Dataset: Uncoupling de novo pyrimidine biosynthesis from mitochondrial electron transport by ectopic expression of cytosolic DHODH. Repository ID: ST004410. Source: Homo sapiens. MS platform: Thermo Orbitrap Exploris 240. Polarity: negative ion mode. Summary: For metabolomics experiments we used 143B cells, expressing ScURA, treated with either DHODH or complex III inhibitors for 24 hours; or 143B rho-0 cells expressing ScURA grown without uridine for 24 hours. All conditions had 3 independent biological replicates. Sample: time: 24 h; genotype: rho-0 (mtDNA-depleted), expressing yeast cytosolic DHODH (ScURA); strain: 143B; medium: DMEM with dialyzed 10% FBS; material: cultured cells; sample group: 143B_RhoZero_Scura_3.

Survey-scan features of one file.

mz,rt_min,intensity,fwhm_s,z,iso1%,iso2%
131.071,7.49,1.7e5,13,-,-,-
60.975,7.49,1.3e5,9,-,-,-
128.997,7.51,3.1e5,45,-,-,-
329.087,7.51,2.9e5,12,-,-,-
496.109,7.52,3.4e5,15,-,-,-
319.027,7.52,2.4e5,13,-,-,-
265.021,7.52,2.3e5,10,-,-,-
147.030,7.52,1.6e5,7,-,-,-
481.164,7.54,8.1e5,9,-,-,-
356.149,7.54,6.1e5,12,-,-,-
457.167,7.54,4.3e5,13,-,-,-
249.055,7.54,4.2e5,9,-,-,-
570.215,7.55,1.6e5,6,-,-,-
199.134,7.55,1.5e5,7,-,-,-
146.059,7.57,7.2e5,10,-,-,-
243.039,7.57,3.0e5,11,-,-,-
166.994,7.57,2.1e5,39,-,-,-
174.957,7.59,6.7e5,22,-,-,-
830.153,7.59,6.5e5,9,1,39,-
493.119,7.59,5.1e5,9,-,-,-
347.050,7.59,2.7e5,9,-,-,-
475.147,7.59,1.8e5,6,-,-,-
96.009,7.59,1.5e5,12,-,-,-
128.035,7.60,1.0e6,18,-,-,-
193.035,7.60,4.8e5,9,-,-,-
188.059,7.60,1.6e5,6,-,-,-
191.020,7.60,1.5e5,11,-,-,-
662.603,7.62,2.8e5,8,-,-,-
329.062,7.62,2.3e5,19,-,-,-
653.140,7.63,4.0e5,7,-,-,-
73.567,7.63,3.2e5,11,-,-,-
162.982,7.63,2.1e5,40,-,-,-
228.099,7.63,1.4e5,5,-,-,-
145.058,7.65,5.3e5,4,-,-,-
76.519,7.65,3.4e5,9,-,-,-
508.065,7.65,2.9e5,7,-,-,-
103.999,7.65,2.2e5,8,-,-,-
295.094,7.65,1.8e5,6,-,-,-
474.127,7.65,1.4e5,9,-,-,-
130.087,7.66,1.2e6,11,-,-,-
433.103,7.66,5.5e5,7,-,-,-
269.249,7.66,2.5e5,6,-,-,-
109.041,7.66,1.9e5,7,-,-,-
272.089,7.68,1.3e6,16,-,-,-
482.040,7.68,3.6e5,5,-,-,-
404.053,7.68,3.1e5,12,-,-,-
95.980,7.68,2.6e5,8,-,-,-
171.066,7.68,1.5e5,7,-,-,-
76.970,7.70,3.9e5,10,-,-,-
328.128,7.70,3.3e5,8,-,-,-
254.078,7.70,2.7e5,11,-,-,-
257.078,7.70,2.6e5,10,-,-,-
129.541,7.70,2.4e5,5,-,-,-
321.088,7.71,7.5e5,14,-,-,-
121.041,7.73,8.4e5,16,-,-,-
61.000,7.73,6.5e5,17,-,-,-
226.862,7.73,5.6e5,23,-,-,-
306.088,7.74,9.3e5,12,-,-,-
76.520,7.74,5.5e5,6,-,-,-
288.066,7.74,5.3e5,9,-,-,-
68.129,7.74,3.6e5,10,-,-,-
199.000,7.74,3.3e5,16,-,-,-
406.001,7.74,2.7e5,7,-,-,-
363.991,7.74,2.5e5,8,-,-,-
143.071,7.74,2.4e5,28,-,-,-
308.067,7.74,1.9e5,12,-,-,-
796.227,7.76,6.4e5,12,1,45,-
361.995,7.76,4.4e5,7,-,-,-
163.062,7.76,3.4e5,11,-,-,-
306.059,7.76,2.9e5,8,-,-,-
98.025,7.77,5.3e5,76,-,-,-
306.093,7.77,3.3e5,11,-,-,-
669.080,7.77,2.8e5,6,-,-,-
320.056,7.77,2.5e5,7,-,-,-
115.076,7.77,1.8e5,15,-,-,-
651.115,7.77,1.7e5,5,-,-,-
341.108,7.79,7.9e5,7,-,-,-
482.040,7.80,2.4e5,4,-,-,-
89.043,7.80,2.2e5,26,-,-,-
170.046,7.82,1.2e6,9,-,-,-
488.162,7.84,6.6e5,7,-,-,-
226.863,7.84,5.7e5,29,-,-,-
302.099,7.85,6.9e5,7,-,-,-
434.087,7.85,2.7e5,6,-,-,-
144.067,7.85,2.7e5,14,-,-,-
113.024,7.85,1.6e5,6,-,-,-
475.111,7.87,3.2e5,9,-,-,-
82.030,7.87,2.5e5,30,-,-,-
543.114,7.87,2.1e5,4,-,-,-
191.020,7.87,1.8e5,15,-,-,-
489.142,7.88,9.0e5,15,-,-,-
80.965,7.88,5.7e5,61,-,-,-
243.062,7.88,5.1e5,6,-,-,-
383.083,7.88,3.1e5,6,-,-,-
110.985,7.88,2.6e5,15,-,-,-
195.051,7.88,2.0e5,17,-,-,-
337.063,7.88,1.9e5,6,-,-,-
658.178,7.88,1.8e5,6,-,-,-
112.986,7.90,1.1e6,8,-,-,-
183.971,7.90,1.0e6,3,-,-,-
